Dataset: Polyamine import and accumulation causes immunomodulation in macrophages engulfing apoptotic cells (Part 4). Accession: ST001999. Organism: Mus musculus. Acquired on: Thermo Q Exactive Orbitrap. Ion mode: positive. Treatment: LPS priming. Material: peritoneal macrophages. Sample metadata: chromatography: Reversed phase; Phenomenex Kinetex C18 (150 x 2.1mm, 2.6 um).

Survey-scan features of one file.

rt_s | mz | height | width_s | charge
250 | 306.891 | 1.9e5 | 5 | -
250 | 363.788 | 1.2e5 | 4 | -
250 | 96.961 | 4.7e5 | 27 | -
250 | 142.123 | 1.4e5 | 3 | -
251 | 110.016 | 1.5e6 | 4 | -
251 | 402.820 | 1.6e5 | 11 | -
251 | 115.095 | 1.2e5 | 2 | -
251 | 90.507 | 9.6e5 | 5 | -
251 | 204.966 | 6.4e5 | 28 | -
251 | 274.901 | 2.4e5 | 17 | -
251 | 158.954 | 1.2e5 | 4 | -
251 | 139.998 | 1.5e5 | 3 | -
252 | 225.007 | 1.4e5 | 3 | -
252 | 130.050 | 1.2e5 | 2 | -
252 | 154.985 | 8.5e5 | 3 | -
252 | 182.978 | 6.4e5 | 12 | -
252 | 201.991 | 6.2e5 | 27 | -
252 | 232.998 | 5.7e5 | 14 | -
252 | 296.859 | 2.9e5 | 11 | -
252 | 199.000 | 2.8e5 | 24 | -
252 | 158.541 | 1.9e5 | 2 | -
252 | 388.843 | 1.6e5 | 6 | -
252 | 297.029 | 1.6e5 | 8 | -
252 | 172.993 | 1.5e5 | 4 | -
252 | 395.794 | 1.5e5 | 8 | -
252 | 140.991 | 1.2e5 | 7 | -
252 | 89.002 | 1.2e5 | 3 | -
253 | 169.997 | 6.4e5 | 16 | -
253 | 210.488 | 3.0e5 | 10 | -
253 | 290.912 | 2.3e5 | 28 | -
253 | 141.952 | 1.6e5 | 8 | -
253 | 147.530 | 9.6e4 | 3 | -
253 | 81.521 | 1.5e6 | 21 | -
253 | 156.966 | 9.7e5 | 29 | -
253 | 182.977 | 6.7e5 | 12 | -
253 | 138.480 | 5.1e5 | 25 | -
253 | 98.509 | 3.5e5 | 8 | -
253 | 89.009 | 3.4e5 | 7 | -
253 | 215.983 | 2.5e5 | 16 | -
253 | 236.938 | 2.4e5 | 38 | -
253 | 163.984 | 1.5e5 | 8 | -
253 | 148.474 | 1.3e5 | 5 | -
253 | 195.123 | 1.3e5 | 3 | -
253 | 110.017 | 1.4e6 | 4 | -
253 | 333.930 | 2.2e5 | 24 | -
253 | 318.907 | 1.3e5 | 1 | -
253 | 193.006 | 1.3e5 | 3 | -
253 | 140.082 | 1.1e5 | 2 | -
253 | 391.283 | 9.6e4 | 2 | -
254 | 83.064 | 4.0e5 | 5 | -
254 | 332.922 | 2.3e5 | 6 | -
254 | 174.976 | 2.1e5 | 31 | -
254 | 155.001 | 1.7e5 | 3 | -
254 | 249.938 | 1.4e5 | 4 | -
254 | 186.992 | 1.2e5 | 3 | -
254 | 191.971 | 5.0e5 | 34 | -
254 | 251.023 | 4.1e5 | 17 | -
254 | 113.960 | 3.3e5 | 4 | -
254 | 98.097 | 1.4e5 | 2 | -
254 | 142.122 | 1.2e5 | 10 | -
254 | 317.899 | 9.9e4 | 2 | -
254 | 103.032 | 1.4e5 | 4 | -
255 | 206.938 | 1.2e5 | 2 | -
255 | 68.994 | 1.4e6 | 7 | -
255 | 110.017 | 1.1e6 | 2 | -
255 | 154.985 | 7.8e5 | 3 | -
255 | 224.996 | 2.8e5 | 26 | -
255 | 117.935 | 2.7e5 | 19 | -
255 | 183.982 | 2.3e5 | 14 | -
255 | 120.025 | 1.3e5 | 4 | -
255 | 133.521 | 1.1e5 | 3 | -
256 | 114.964 | 8.9e5 | 31 | -
256 | 237.992 | 5.3e5 | 28 | -
256 | 127.972 | 2.1e5 | 23 | -
256 | 126.956 | 2.0e5 | 31 | -
256 | 267.042 | 1.6e5 | 19 | -
256 | 142.967 | 1.4e5 | 29 | -
256 | 138.980 | 1.3e5 | 6 | -
256 | 336.802 | 1.3e5 | 4 | -
256 | 238.927 | 1.1e5 | 3 | -
256 | 77.002 | 9.7e4 | 2 | -
256 | 158.968 | 9.5e4 | 3 | -
257 | 77.999 | 1.5e6 | 41 | -
257 | 130.966 | 1.3e6 | 40 | -
257 | 173.001 | 3.4e5 | 24 | -
257 | 159.965 | 3.2e5 | 2 | -
257 | 113.968 | 2.3e5 | 7 | -
257 | 259.893 | 2.2e5 | 16 | -
257 | 100.014 | 1.1e5 | 3 | -
257 | 289.888 | 1.1e5 | 9 | -
257 | 110.034 | 1.1e5 | 4 | -
258 | 115.964 | 1.4e6 | 13 | -
258 | 99.013 | 1.0e6 | 25 | -
258 | 72.938 | 6.9e5 | 42 | -
258 | 99.011 | 5.9e5 | 21 | -
258 | 142.959 | 4.7e5 | 36 | -
258 | 113.960 | 3.5e5 | 7 | -
258 | 285.893 | 2.8e5 | 19 | -
258 | 295.870 | 1.9e5 | 16 | -
258 | 184.485 | 1.6e5 | 8 | -
258 | 417.845 | 1.5e5 | 16 | -
258 | 143.981 | 1.3e5 | 13 | -
258 | 319.888 | 1.1e5 | 3 | -
258 | 288.890 | 1.6e5 | 21 | -
258 | 198.017 | 1.2e5 | 3 | -
258 | 195.123 | 9.7e4 | 3 | -
258 | 113.007 | 3.6e5 | 21 | -
258 | 141.964 | 1.3e5 | 3 | -
258 | 139.086 | 1.1e5 | 4 | -
258 | 122.068 | 9.9e4 | 4 | -
259 | 113.968 | 2.9e5 | 10 | -
259 | 98.016 | 2.2e5 | 19 | -
259 | 144.138 | 1.0e5 | 8 | -
259 | 167.042 | 9.7e4 | 6 | -
259 | 318.907 | 9.3e4 | 3 | -
259 | 169.990 | 2.7e5 | 30 | -
259 | 158.954 | 9.8e4 | 7 | -
259 | 149.082 | 9.7e4 | 2 | -
259 | 110.016 | 9.7e5 | 8 | -
259 | 114.967 | 8.3e5 | 28 | -
259 | 271.916 | 6.9e5 | 42 | -
259 | 305.899 | 5.6e5 | 15 | -
259 | 113.960 | 3.8e5 | 15 | -
259 | 141.952 | 1.8e5 | 6 | -
259 | 160.965 | 1.6e5 | 19 | -
259 | 234.005 | 1.6e5 | 16 | -
259 | 115.980 | 1.6e5 | 27 | -
259 | 289.926 | 1.5e5 | 7 | -
259 | 363.788 | 1.3e5 | 5 | -
259 | 145.954 | 1.2e5 | 3 | -
259 | 128.971 | 1.1e5 | 2 | -
259 | 157.006 | 1.0e5 | 2 | -
259 | 206.937 | 1.0e5 | 3 | -
260 | 114.961 | 1.4e5 | 26 | -
260 | 113.108 | 5.6e5 | 26 | -
260 | 187.964 | 1.1e5 | 4 | -
261 | 115.964 | 1.5e6 | 4 | -
261 | 139.963 | 1.1e6 | 36 | -
261 | 112.967 | 9.6e5 | 39 | -
261 | 110.017 | 9.3e5 | 4 | -
261 | 129.979 | 7.4e5 | 34 | -
261 | 182.977 | 5.7e5 | 6 | -
261 | 99.515 | 2.3e5 | 16 | -
261 | 277.859 | 1.6e5 | 19 | -
261 | 119.517 | 1.4e5 | 10 | -
261 | 391.283 | 1.3e5 | 4 | -
261 | 124.039 | 1.3e5 | 4 | -
261 | 139.112 | 1.2e5 | 4 | -
261 | 158.541 | 9.0e4 | 2 | -
261 | 68.994 | 8.2e5 | 1 | -
261 | 130.977 | 1.9e5 | 26 | -
261 | 193.930 | 1.9e5 | 33 | -
261 | 202.975 | 1.8e5 | 27 | -
261 | 182.998 | 1.2e5 | 6 | -
261 | 140.991 | 1.0e5 | 3 | -
262 | 100.932 | 2.7e5 | 36 | -
262 | 126.066 | 8.9e4 | 3 | -
262 | 140.962 | 4.9e5 | 40 | -
262 | 98.510 | 4.9e5 | 5 | -
262 | 138.028 | 2.9e5 | 13 | -
262 | 143.154 | 1.6e5 | 25 | -
262 | 107.518 | 4.6e5 | 21 | -
262 | 94.504 | 1.3e5 | 15 | -
262 | 166.097 | 1.0e5 | 3 | -
263 | 129.091 | 1.3e5 | 6 | -
263 | 73.085 | 1.1e5 | 4 | -
263 | 89.035 | 1.0e5 | 2 | -
263 | 98.962 | 9.5e4 | 4 | -
263 | 289.926 | 1.5e5 | 15 | -
263 | 156.994 | 1.3e5 | 2 | -
263 | 291.998 | 9.3e4 | 4 | -
263 | 139.086 | 7.9e4 | 2 | -
264 | 132.975 | 2.3e5 | 33 | -
264 | 138.980 | 1.2e5 | 17 | -
264 | 149.082 | 1.1e5 | 5 | -
264 | 157.122 | 9.6e4 | 3 | -
264 | 113.968 | 2.7e5 | 5 | -
264 | 102.038 | 8.4e4 | 3 | -
264 | 101.528 | 7.8e4 | 3 | -
264 | 253.026 | 7.9e4 | 3 | -
265 | 105.520 | 2.3e5 | 37 | -
265 | 191.001 | 1.3e5 | 8 | -
265 | 190.979 | 1.2e5 | 16 | -
265 | 125.972 | 1.1e5 | 5 | -
265 | 104.512 | 8.8e4 | 3 | -
265 | 176.952 | 9.3e4 | 10 | -
265 | 105.017 | 1.4e5 | 16 | -
265 | 184.485 | 1.1e5 | 4 | -
265 | 89.003 | 8.8e4 | 8 | -
266 | 138.986 | 9.4e4 | 6 | -
266 | 98.962 | 9.0e4 | 5 | -
266 | 115.964 | 1.3e6 | 4 | -
266 | 124.039 | 1.2e5 | 2 | -
266 | 156.102 | 9.6e4 | 2 | -
266 | 127.050 | 9.1e4 | 4 | -
266 | 214.986 | 8.4e4 | 2 | -
266 | 161.494 | 8.0e4 | 5 | -
267 | 141.953 | 1.6e5 | 4 | -
267 | 190.003 | 1.1e5 | 5 | -
267 | 277.964 | 8.6e4 | 4 | -
